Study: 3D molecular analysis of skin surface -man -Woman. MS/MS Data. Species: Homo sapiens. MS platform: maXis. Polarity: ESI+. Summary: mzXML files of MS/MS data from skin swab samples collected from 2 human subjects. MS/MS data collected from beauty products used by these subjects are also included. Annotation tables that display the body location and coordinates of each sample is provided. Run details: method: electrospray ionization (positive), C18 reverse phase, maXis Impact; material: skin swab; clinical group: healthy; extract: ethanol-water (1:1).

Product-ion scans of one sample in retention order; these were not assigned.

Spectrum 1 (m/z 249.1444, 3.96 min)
Mass|norm. int.
249.147|10000
235.118|1310
217.116|1283
214.077|1631
192.083|1471
191.113|1337
191.086|1364
190.091|1177
188.101|2032
157.104|1390

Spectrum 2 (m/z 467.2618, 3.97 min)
Mass|norm. int.
467.257|9907
465.288|6636
465.242|10000
455.301|4272
379.113|5093
337.189|4272
284.081|5093
252.120|4456
182.066|4092
166.065|4092

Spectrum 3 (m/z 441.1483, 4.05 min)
Mass|norm. int.
441.154|10000
439.215|4211
382.126|4285
261.025|3984
243.126|4285
239.124|3909
233.133|3760
220.111|3760
185.129|3835
168.069|4587

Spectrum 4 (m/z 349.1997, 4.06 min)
Mass|norm. int.
349.200|10000
347.188|2964
334.114|1824
333.220|1726
313.258|1628
296.766|2117
289.101|1661
270.159|1824
209.080|1921
185.048|1694

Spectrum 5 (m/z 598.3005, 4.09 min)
Mass|norm. int.
598.294|10000
587.612|3533
466.092|3474
398.157|3474
389.904|3293
369.176|3232
245.207|3293
207.064|3354
183.106|3293
125.003|3354

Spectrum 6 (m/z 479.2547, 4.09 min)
Mass|norm. int.
479.258|10000
477.302|4465
477.249|5625
441.143|10000
369.230|4465
325.652|4822
295.102|5444
253.155|5356
248.983|5625
217.090|4731

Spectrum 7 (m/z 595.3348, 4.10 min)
Mass|norm. int.
593.586|7465
593.319|8361
588.288|9704
533.129|7018
355.185|8657
284.141|7163
250.137|7314
221.084|7163
185.081|10000
184.076|8506

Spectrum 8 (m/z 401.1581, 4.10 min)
Mass|norm. int.
401.161|5498
399.201|10000
372.165|4666
365.198|4167
351.130|5415
262.136|4417
230.006|4250
218.788|4250
195.099|4250
163.042|4167

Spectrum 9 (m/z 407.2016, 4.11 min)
Mass|norm. int.
405.194|9504
394.104|8194
373.103|9016
341.158|9016
340.177|8853
308.042|8853
197.089|8031
193.130|10000
145.060|7868
117.124|8357

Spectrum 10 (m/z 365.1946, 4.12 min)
Mass|norm. int.
365.191|10000
363.186|6155
363.180|3606
355.218|2741
351.204|2596
345.223|3751
291.125|2644
225.169|2548
151.992|2837
139.073|2452

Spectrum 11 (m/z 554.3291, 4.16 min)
Mass|norm. int.
552.325|10000
551.277|5181
499.187|3723
489.179|3940
457.192|3870
329.185|3577
291.070|3940
195.071|3870
191.080|3577
84.032|4817

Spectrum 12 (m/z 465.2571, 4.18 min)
Mass|norm. int.
463.236|10000
409.246|5160
365.183|5160
350.161|4517
340.140|5590
331.235|5270
248.971|5160
211.064|4623
199.151|5053
187.150|4730

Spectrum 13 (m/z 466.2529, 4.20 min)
Mass|norm. int.
463.266|7564
449.252|7693
423.140|7311
419.341|7182
313.258|7947
309.162|10000
281.179|8076
257.091|7182
194.096|7182
107.083|7693

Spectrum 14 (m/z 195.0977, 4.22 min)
Mass|norm. int.
195.098|10000
193.114|2710
186.073|1548
177.078|1581
173.064|1355
171.972|1355
153.093|1322
135.118|1613
135.054|1516
105.070|1613

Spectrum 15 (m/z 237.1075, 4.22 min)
Mass|norm. int.
237.107|10000
235.130|2810
235.111|3464
219.118|3398
217.160|2810
195.096|2810
191.140|2418
173.094|2942
163.080|2681
146.895|2549

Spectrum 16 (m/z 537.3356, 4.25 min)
Mass|norm. int.
537.333|10000
535.320|5952
535.280|9160
420.737|4045
343.069|3970
269.081|3894
252.077|4504
225.086|3894
203.077|5112
203.051|4351

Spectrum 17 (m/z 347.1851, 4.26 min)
Mass|norm. int.
347.185|10000
327.123|5864
313.198|5630
275.138|5864
218.073|5171
214.832|5171
160.985|4941
155.105|5400
115.083|6094
105.064|5288

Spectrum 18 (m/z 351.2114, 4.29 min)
Mass|norm. int.
351.212|10000
349.197|1327
349.150|351
333.210|420
307.189|358
305.207|509
267.164|358
245.287|351
245.026|344
145.060|364

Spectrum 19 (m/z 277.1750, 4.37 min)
Mass|norm. int.
277.175|10000
275.214|2893
275.119|2976
261.151|3389
172.118|3223
172.056|3389
163.072|4875
143.082|3223
139.070|4463
129.070|2810

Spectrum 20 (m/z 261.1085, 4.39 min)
Mass|norm. int.
261.109|10000
259.157|745
247.102|730
245.086|683
242.862|870
201.079|839
187.103|699
181.985|870
135.042|699
121.106|683

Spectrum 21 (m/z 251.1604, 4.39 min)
Mass|norm. int.
251.161|10000
249.148|1014
233.150|1149
221.099|901
217.169|1058
214.088|969
211.973|946
209.063|1418
188.112|969
95.092|991

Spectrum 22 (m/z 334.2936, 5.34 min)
Mass|norm. int.
334.293|10000
332.313|2581
317.284|1945
316.285|3533
300.973|1707
280.255|1666
262.026|1984
244.263|2024
233.114|1666
222.118|1627

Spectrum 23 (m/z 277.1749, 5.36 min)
Mass|norm. int.
277.177|10000
275.178|2202
239.041|2262
237.928|2798
233.154|3215
175.116|2322
165.056|2678
141.968|2262
139.103|2917
125.059|2798

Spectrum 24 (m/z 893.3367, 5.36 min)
Mass|norm. int.
526.336|2754
487.220|2642
475.233|3652
471.167|2529
329.127|2529
305.281|2922
178.062|3035
177.055|10000
175.068|3428
145.029|2866

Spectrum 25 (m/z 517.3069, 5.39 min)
Mass|norm. int.
517.308|10000
486.230|4712
451.207|4712
435.268|5771
353.226|4519
339.183|4807
253.175|4519
234.770|4231
219.065|4231
166.090|4326

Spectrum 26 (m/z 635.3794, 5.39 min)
Mass|norm. int.
633.329|10000
625.818|8747
596.251|7341
381.100|6562
379.140|8124
323.142|8438
291.152|6562
226.947|7032
191.108|7498
133.071|7185

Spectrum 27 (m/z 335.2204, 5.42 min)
Mass|norm. int.
333.325|8644
333.197|9150
322.131|8983
319.176|8133
294.251|9489
279.237|8644
234.152|10000
223.087|7628
207.142|7795
108.093|8306

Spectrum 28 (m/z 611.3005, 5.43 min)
Mass|norm. int.
611.304|10000
609.328|2098
349.982|1214
257.095|1029
221.144|1193
211.093|1091
182.079|1378
137.108|1070
97.101|1091
95.049|1049

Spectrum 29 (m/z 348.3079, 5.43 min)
Mass|norm. int.
348.311|10000
346.302|2391
330.299|9609
313.290|2217
294.268|1957
278.260|2651
267.142|2566
265.258|1957
213.233|2261
123.116|2043

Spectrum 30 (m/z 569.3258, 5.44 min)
Mass|norm. int.
569.324|10000
567.357|3601
566.297|2957
561.013|3171
553.283|3010
397.205|2581
328.045|2527
245.132|2742
231.125|3118
181.106|2849

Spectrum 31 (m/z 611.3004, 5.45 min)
Mass|norm. int.
611.303|10000
609.306|1671
553.603|1097
416.255|1396
390.840|1521
365.146|1247
306.176|1247
249.137|1222
209.117|1072
171.096|1147

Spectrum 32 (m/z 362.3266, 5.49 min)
Mass|norm. int.
360.308|7541
334.198|8944
292.884|7368
290.911|7719
265.106|7191
211.094|7719
199.097|7892
185.089|7892
167.038|7191
121.069|10000

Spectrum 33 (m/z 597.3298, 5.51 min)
Mass|norm. int.
597.323|10000
595.345|1643
583.296|1411
579.321|857
570.176|1089
413.218|1071
382.192|875
352.900|1018
309.220|893
283.155|893

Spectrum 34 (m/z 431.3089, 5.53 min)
Mass|norm. int.
398.177|2169
374.215|2249
348.179|1968
298.273|2932
254.247|10000
235.121|2048
234.127|1847
219.059|2089
177.126|2208
80.088|2169

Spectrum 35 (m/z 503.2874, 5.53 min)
Mass|norm. int.
501.307|10000
469.911|6799
425.301|6532
390.911|6396
387.216|6396
333.220|6532
317.170|7329
245.135|6664
226.992|6931
157.077|6799

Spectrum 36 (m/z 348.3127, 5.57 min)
Mass|norm. int.
348.310|10000
330.410|3743
329.162|2925
317.812|2749
307.176|2808
303.032|2925
249.140|4036
211.889|2690
203.128|2983
114.918|2690

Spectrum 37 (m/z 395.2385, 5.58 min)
Mass|norm. int.
393.306|10000
393.228|6948
393.218|4321
393.204|5083
385.186|5000
340.677|4238
280.086|5254
269.146|4407
224.102|4492
211.099|5425

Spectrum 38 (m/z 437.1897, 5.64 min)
Mass|norm. int.
437.190|10000
435.272|1992
435.235|1892
424.104|1334
327.097|916
309.027|916
306.374|976
250.162|876
211.134|856
165.010|837

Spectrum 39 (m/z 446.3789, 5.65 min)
Mass|norm. int.
446.382|10000
444.686|3813
425.277|3728
389.216|3899
383.181|3813
361.662|5337
332.947|3813
325.282|7881
255.237|4067
127.106|3899

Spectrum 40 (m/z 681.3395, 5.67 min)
Mass|norm. int.
679.395|8864
678.854|5875
660.313|6290
564.785|6182
366.139|10000
365.126|6699
279.117|4949
184.076|5154
136.919|5461
88.072|5256

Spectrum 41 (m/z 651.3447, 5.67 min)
Mass|norm. int.
651.337|10000
649.401|3901
649.358|6152
617.337|3572
536.784|2966
365.134|2856
338.112|4780
337.103|4890
293.156|2803
209.131|3022

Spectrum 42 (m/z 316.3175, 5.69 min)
Mass|norm. int.
316.316|10000
290.141|1578
282.055|1425
261.209|1362
260.203|1425
251.231|1425
243.132|1733
225.229|1703
217.142|1362
149.067|1610

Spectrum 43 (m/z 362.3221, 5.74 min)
Mass|norm. int.
362.323|10000
344.314|3247
235.128|1428
231.059|1493
196.118|1493
172.971|1786
146.840|1396
121.102|1428
112.118|1461
96.086|1396

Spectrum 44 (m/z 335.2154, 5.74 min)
Mass|norm. int.
335.215|10000
333.197|1823
325.226|1737
321.157|1823
280.077|1780
279.957|2034
266.772|1907
209.118|1737
207.231|1991
125.101|2330

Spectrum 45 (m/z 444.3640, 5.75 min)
Mass|norm. int.
442.198|4323
433.216|4152
326.273|6271
325.277|10000
309.272|4238
287.198|4832
279.088|4406
261.126|5000
137.132|4069
131.084|4492

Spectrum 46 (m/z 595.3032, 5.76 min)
Mass|norm. int.
595.308|10000
593.362|5493
592.293|4685
430.148|4866
421.228|5137
309.161|4324
293.136|4685
228.121|4324
227.158|4866
194.944|4595

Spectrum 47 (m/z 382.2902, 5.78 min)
Mass|norm. int.
382.292|10000
380.262|1447
365.246|1761
303.261|1321
253.150|1636
230.088|1604
220.156|1730
193.127|1949
161.091|1447
132.108|3049

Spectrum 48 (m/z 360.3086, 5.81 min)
Mass|norm. int.
360.311|10000
344.315|1095
344.255|1198
344.054|1074
255.232|2107
244.886|950
237.229|1013
201.140|992
163.067|1013
132.101|1260

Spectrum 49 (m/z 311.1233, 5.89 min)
Mass|norm. int.
311.122|10000
309.186|1797
294.214|1890
293.207|2212
255.168|1981
225.110|2074
195.102|1752
142.935|3733
126.054|2258
105.072|1752

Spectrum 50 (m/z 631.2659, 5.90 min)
Mass|norm. int.
627.673|3123
621.693|2683
603.819|2781
485.292|2537
389.225|2488
373.135|2683
343.133|2976
337.106|10000
311.121|2683
94.004|2585

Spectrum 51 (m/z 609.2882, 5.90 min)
Mass|norm. int.
546.643|2301
421.214|2566
366.135|3540
362.147|2257
344.136|2478
343.124|7656
317.249|2610
311.125|10000
144.938|2389
127.041|2301

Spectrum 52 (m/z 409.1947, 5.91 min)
Mass|norm. int.
409.191|10000
407.269|8389
393.253|6553
371.261|5400
351.228|4712
345.167|5171
323.207|5059
239.100|5518
195.130|4941
145.094|5518

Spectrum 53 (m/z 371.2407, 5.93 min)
Mass|norm. int.
371.240|10000
360.694|1315
297.339|1224
292.264|1157
255.229|2086
227.139|1247
168.059|1520
161.091|1157
127.113|1293
109.093|1293

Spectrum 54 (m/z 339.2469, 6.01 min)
Mass|norm. int.
339.249|945
337.236|1469
337.176|1047
337.108|10000
325.168|727
317.179|2079
301.166|698
300.181|800
299.268|712
207.096|742

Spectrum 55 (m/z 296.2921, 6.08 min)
Mass|norm. int.
296.289|10000
279.263|4521
279.160|4521
278.240|4695
257.251|6172
237.753|4956
237.225|5825
219.209|4521
211.070|4260
159.096|4087

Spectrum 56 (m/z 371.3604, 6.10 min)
Mass|norm. int.
371.359|3887
283.313|2140
282.277|10000
278.227|2140
264.273|2620
251.259|2664
227.202|2271
169.108|2184
145.005|2358
101.053|2009

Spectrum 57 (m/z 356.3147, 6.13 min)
Mass|norm. int.
356.310|10000
334.198|4546
332.192|6274
331.191|10000
327.292|4910
314.186|4727
313.182|6001
300.108|4546
255.226|7002
207.844|4910

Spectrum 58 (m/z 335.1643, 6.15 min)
Mass|norm. int.
333.263|4143
333.204|10000
333.136|3423
329.188|4775
315.252|3784
293.166|3604
225.151|3423
219.097|4504
187.019|3694
136.138|5044

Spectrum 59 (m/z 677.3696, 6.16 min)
Mass|norm. int.
675.381|3774
633.344|2303
491.311|3921
487.345|3040
486.335|2402
368.311|10000
352.941|2303
337.099|2402
200.219|2991
199.103|2646

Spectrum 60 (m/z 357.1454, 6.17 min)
Mass|norm. int.
357.146|10000
355.295|742
335.852|669
317.181|791
315.191|1192
310.299|608
296.287|925
269.071|547
232.989|632
205.098|572

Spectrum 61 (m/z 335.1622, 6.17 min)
Mass|norm. int.
333.202|10000
332.958|1538
321.113|3206
316.221|4231
315.160|3076
303.153|5771
270.195|3462
267.154|4231
244.173|4487
197.013|1154

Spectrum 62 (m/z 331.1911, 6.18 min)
Mass|norm. int.
331.194|9375
329.184|3438
315.174|3203
314.170|4766
313.179|10000
295.177|4297
293.190|3203
253.214|3672
105.070|3203
97.070|3750

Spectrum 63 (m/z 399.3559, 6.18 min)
Mass|norm. int.
399.351|3970
390.203|1985
359.145|2021
358.154|3418
357.145|10000
297.296|1802
296.292|9116
290.253|1912
281.241|2390
267.854|1838

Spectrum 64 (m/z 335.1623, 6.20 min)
Mass|norm. int.
333.208|10000
332.385|5220
315.177|4783
307.176|5796
290.307|6089
254.218|5796
253.251|6958
253.208|5796
214.141|5942
178.926|6089

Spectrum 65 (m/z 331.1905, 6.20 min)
Mass|norm. int.
331.188|10000
329.351|1879
313.184|7056
272.286|2437
253.213|3250
224.984|1929
172.184|2385
149.050|2335
103.052|1929
97.088|3350

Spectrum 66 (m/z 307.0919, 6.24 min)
Mass|norm. int.
307.095|10000
298.184|1877
290.898|1788
261.833|1730
185.057|1320
164.082|1554
163.076|6685
155.102|1378
151.985|1466
141.174|1349

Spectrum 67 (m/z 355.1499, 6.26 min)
Mass|norm. int.
355.152|10000
350.396|1683
335.706|1815
331.191|6104
314.192|1782
313.297|2244
313.181|2673
286.848|1552
209.062|1486
185.024|1584

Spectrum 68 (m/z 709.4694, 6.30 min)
Mass|norm. int.
706.369|3767
562.749|3494
411.321|4795
410.319|10000
395.157|3289
393.261|3289
287.199|3904
281.193|3152
211.088|3081
168.090|3152

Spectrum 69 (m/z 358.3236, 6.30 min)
Mass|norm. int.
358.324|10000
338.154|6326
332.062|4254
322.281|4254
317.177|5750
315.192|4599
293.177|4599
279.031|4484
253.916|6556
178.799|4599

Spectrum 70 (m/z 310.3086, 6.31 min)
Mass|norm. int.
310.310|10000
308.227|988
298.923|887
280.301|1572
261.833|907
239.241|1129
235.216|1049
139.947|1210
135.086|1028
121.100|927

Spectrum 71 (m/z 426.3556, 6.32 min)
Mass|norm. int.
426.355|10000
383.299|1329
357.142|1355
332.153|1534
322.306|2225
308.263|2404
201.133|1483
125.101|1227
120.101|1305
111.085|1432

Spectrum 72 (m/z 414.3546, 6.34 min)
Mass|norm. int.
414.358|10000
397.197|1085
394.113|1085
357.144|1063
345.655|1016
297.263|1063
295.263|2610
269.136|1201
220.798|1293
215.071|970

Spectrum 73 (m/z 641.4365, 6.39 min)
Mass|norm. int.
641.440|10000
633.856|3899
561.480|4492
457.393|4153
447.276|3982
443.257|5171
435.331|6357
365.140|4321
311.222|4661
214.121|3982

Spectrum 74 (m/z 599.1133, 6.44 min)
Mass|norm. int.
599.116|10000
597.365|3035
596.357|2209
579.142|2472
578.129|1798
455.824|1648
413.243|1648
215.042|1722
151.027|1760
119.087|1910

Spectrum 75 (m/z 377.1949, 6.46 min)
Mass|norm. int.
377.199|864
343.206|714
298.239|1561
297.682|914
297.240|10000
289.887|681
270.700|698
245.266|764
205.952|764
197.771|764

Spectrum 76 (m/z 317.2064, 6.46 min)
Mass|norm. int.
317.208|10000
301.171|4941
300.301|4707
273.145|5293
245.235|5410
244.211|5527
172.105|4587
163.034|4707
151.061|4353
133.090|4707

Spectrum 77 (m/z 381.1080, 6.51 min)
Mass|norm. int.
381.109|10000
379.283|1649
379.147|1804
368.186|2578
350.854|1340
292.035|2629
280.009|1392
277.255|2371
105.029|1959
101.952|2423

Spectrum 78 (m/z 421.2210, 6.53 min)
Mass|norm. int.
421.226|2524
342.268|3123
341.262|10000
340.323|925
325.665|1098
324.252|1002
297.894|983
173.127|944
127.070|944
98.864|925

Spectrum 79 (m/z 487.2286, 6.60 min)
Mass|norm. int.
487.228|10000
442.197|1541
424.185|784
383.149|1078
382.958|728
365.143|1121
364.145|812
352.324|770
296.224|700
142.933|1149

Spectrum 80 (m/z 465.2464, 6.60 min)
Mass|norm. int.
462.277|897
445.366|679
440.165|884
437.183|628
426.743|654
386.347|564
386.296|4807
385.291|10000
383.151|564
121.102|718

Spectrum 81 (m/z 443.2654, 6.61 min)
Mass|norm. int.
424.185|2798
364.312|4441
363.308|10000
311.046|2063
301.301|1714
259.003|2203
257.247|5176
240.983|2273
195.125|3218
133.087|1643

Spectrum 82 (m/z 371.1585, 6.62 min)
Mass|norm. int.
371.162|10000
369.165|1284
360.305|911
356.358|1719
346.128|952
335.280|973
329.206|1035
284.260|911
283.260|2920
98.964|994

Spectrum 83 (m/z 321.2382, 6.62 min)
Mass|norm. int.
321.242|10000
319.218|2649
309.052|1655
304.228|2119
263.239|2252
226.953|2715
189.156|2847

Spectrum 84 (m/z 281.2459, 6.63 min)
Mass|norm. int.
279.184|5000
263.220|4875
221.082|10000
193.158|6748
191.187|5127
163.151|5000
161.127|7251
121.106|6001
101.098|7373
97.099|6123

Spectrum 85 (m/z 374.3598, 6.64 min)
Mass|norm. int.
374.361|10000
372.351|1365
372.171|973
357.808|660
356.352|906
338.343|626
331.192|570
307.023|604
119.086|660
106.074|604

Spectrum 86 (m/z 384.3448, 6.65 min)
Mass|norm. int.
384.348|10000
284.269|784
283.263|4099
272.714|578
261.116|591
254.180|605
232.880|564
229.144|922
228.196|633
135.120|619

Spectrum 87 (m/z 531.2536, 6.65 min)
Mass|norm. int.
531.259|10000
513.347|466
499.268|395
387.233|427
365.138|427
347.214|411
265.096|411
205.164|490
201.142|395
109.105|435

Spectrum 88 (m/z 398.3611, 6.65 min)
Mass|norm. int.
398.361|10000
396.352|2216
396.277|1707
395.763|1288
325.171|1647
316.157|1227
310.312|2515
309.277|5479
135.118|1467
95.080|1407

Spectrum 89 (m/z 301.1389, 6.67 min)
Mass|norm. int.
301.139|10000
281.226|1239
258.248|1239
247.080|1124
245.238|1383
239.133|1210
237.094|1239
222.923|1153
179.105|1239
105.015|1268

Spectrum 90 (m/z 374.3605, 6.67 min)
Mass|norm. int.
374.363|10000
372.293|1205
372.179|1044
356.345|2189
356.292|1887
344.087|1104
331.196|1024
284.268|1024
198.859|1044
145.101|1085

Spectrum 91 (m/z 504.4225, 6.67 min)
Mass|norm. int.
504.423|10000
502.386|761
478.262|761
313.281|679
311.295|2881
283.255|978
245.142|842
207.999|747
181.012|679
135.081|707

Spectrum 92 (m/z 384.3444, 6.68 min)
Mass|norm. int.
384.348|10000
342.192|1643
325.331|2798
325.142|1643
324.321|4231
283.260|2656
282.025|1888
272.135|1748
218.200|1853
155.077|1573

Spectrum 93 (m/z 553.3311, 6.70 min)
Mass|norm. int.
553.337|6948
550.231|1300
535.360|1379
530.086|1247
529.642|1247
474.346|2042
473.339|10000
393.192|1220
379.147|1220
291.189|1326

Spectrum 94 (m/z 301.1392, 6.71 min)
Mass|norm. int.
301.139|10000
299.177|1501
282.051|1194
281.236|1843
201.819|1536
199.209|1331
152.862|1912
143.127|922
125.094|1741
109.096|1877

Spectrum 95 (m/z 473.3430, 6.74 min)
Mass|norm. int.
473.344|10000
453.324|1102
451.245|928
451.159|832
424.296|774
422.032|870
396.043|774
208.910|793
203.179|890
111.076|890

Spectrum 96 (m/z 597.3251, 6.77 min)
Mass|norm. int.
595.384|5376
553.481|1151
519.387|1714
518.368|5259
517.370|10000
515.719|1197
351.351|1127
348.175|1174
303.136|1478
273.944|1174

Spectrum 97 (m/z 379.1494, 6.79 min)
Mass|norm. int.
379.153|10000
377.230|1687
376.397|1492
359.316|1125
319.244|1002
281.881|929
256.078|929
232.941|1002
179.070|1002
156.972|1027

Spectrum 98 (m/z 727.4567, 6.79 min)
Mass|norm. int.
727.463|10000
725.305|2369
663.340|4390
641.334|2683
543.389|2405
486.059|1812
469.359|1672
375.205|1708
371.156|2510
271.148|1812

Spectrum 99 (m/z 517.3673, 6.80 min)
Mass|norm. int.
517.371|10000
515.300|3140
508.355|2617
497.389|2791
470.231|2559
375.201|2791
264.128|3257
243.953|3547
227.121|2791
127.113|3022

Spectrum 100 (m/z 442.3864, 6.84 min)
Mass|norm. int.
442.387|10000
439.355|1255
396.928|982
310.282|2328
309.322|1109
309.280|5107
253.910|927
151.978|1073
105.023|945
95.096|1018

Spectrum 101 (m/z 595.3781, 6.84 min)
Mass|norm. int.
595.379|10000
593.364|983
593.015|663
592.353|663
563.302|836
557.836|663
509.270|922
227.121|663
216.932|651
125.942|700

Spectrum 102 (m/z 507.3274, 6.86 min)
Mass|norm. int.
507.329|10000
504.415|942
501.322|850
475.751|839
428.378|839
417.237|850
309.276|1177
233.066|1085
232.122|1013
144.079|1177

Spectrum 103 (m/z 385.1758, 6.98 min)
Mass|norm. int.
385.175|10000
360.212|597
343.212|883
342.220|931
312.301|549
311.317|668
277.109|513
159.051|632
154.023|489
148.060|585

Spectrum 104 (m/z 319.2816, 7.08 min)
Mass|norm. int.
313.202|1600
280.073|2400
249.059|1644
187.145|2000
152.103|2134
151.095|10000
136.071|1378
134.089|2534
133.083|5513
113.133|2400

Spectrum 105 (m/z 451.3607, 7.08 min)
Mass|norm. int.
451.360|10000
385.176|4746
383.184|3228
317.220|3418
305.129|3354
297.233|3735
283.169|5947
177.109|4810
170.813|3164
158.039|3228

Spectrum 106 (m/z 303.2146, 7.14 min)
Mass|norm. int.
301.209|2329
283.142|2443
257.155|2102
201.173|2898
201.148|6704
155.065|2273
145.086|10000
138.135|3750
117.019|3125
75.097|2556

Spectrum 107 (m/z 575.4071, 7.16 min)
Mass|norm. int.
575.413|10000
573.341|975
554.221|650
553.650|689
546.359|833
337.115|663
291.258|637
243.148|793
241.153|598
134.056|663

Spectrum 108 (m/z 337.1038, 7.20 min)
Mass|norm. int.
337.102|10000
335.248|1444
335.171|1691
269.147|1373
262.227|1302
165.156|1302
157.105|1655
147.045|1232
140.039|1831
135.121|1831

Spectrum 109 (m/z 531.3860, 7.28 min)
Mass|norm. int.
531.387|10000
529.355|1565
528.458|881
439.206|935
284.303|1007
283.776|863
271.165|917
249.173|935
199.149|881
157.105|1043

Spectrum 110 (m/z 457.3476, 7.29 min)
Mass|norm. int.
457.345|10000
455.349|3037
442.295|1533
426.231|1626
405.332|1442
340.373|1595
326.307|2423
245.145|1595
190.166|1595
135.049|1472

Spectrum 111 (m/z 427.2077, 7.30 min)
Mass|norm. int.
427.210|10000
425.213|1031
411.768|643
367.218|632
340.181|466
311.298|1519
309.147|599
305.146|488
299.206|610
176.888|466

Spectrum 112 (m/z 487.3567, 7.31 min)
Mass|norm. int.
487.360|10000
484.358|1212
469.359|1125
435.194|952
377.209|974
350.236|1039
319.063|1125
249.175|1061
228.825|1039
163.979|1082

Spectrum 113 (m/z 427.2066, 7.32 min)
Mass|norm. int.
427.209|10000
425.290|436
425.191|391
311.286|400
284.168|472
232.106|463
183.117|400
183.061|418
142.933|463
121.102|527

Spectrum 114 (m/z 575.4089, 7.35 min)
Mass|norm. int.
575.411|10000
556.454|518
495.374|481
397.344|1190
395.290|427
292.162|409
281.190|427
243.129|454
198.132|472
165.130|454

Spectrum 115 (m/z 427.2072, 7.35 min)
Mass|norm. int.
427.208|10000
425.379|768
425.228|751
424.337|1235
311.289|801
273.305|885
160.943|885
151.147|885
135.116|851
133.092|801

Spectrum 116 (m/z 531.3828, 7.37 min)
Mass|norm. int.
531.382|10000
529.362|589
521.325|553
399.254|571
397.209|437
393.268|419
313.208|624
274.181|624
273.171|491
243.123|446

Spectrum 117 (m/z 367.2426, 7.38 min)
Mass|norm. int.
367.239|7280
365.254|819
365.134|10000
340.192|696
217.025|696
214.115|726
194.080|665
190.138|773
172.045|819
83.885|804

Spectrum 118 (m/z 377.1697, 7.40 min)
Mass|norm. int.
377.171|10000
375.248|3013
335.246|1506
311.254|1544
311.106|1351
258.958|1274
255.247|1506
146.020|2046
136.082|1699
133.083|1776
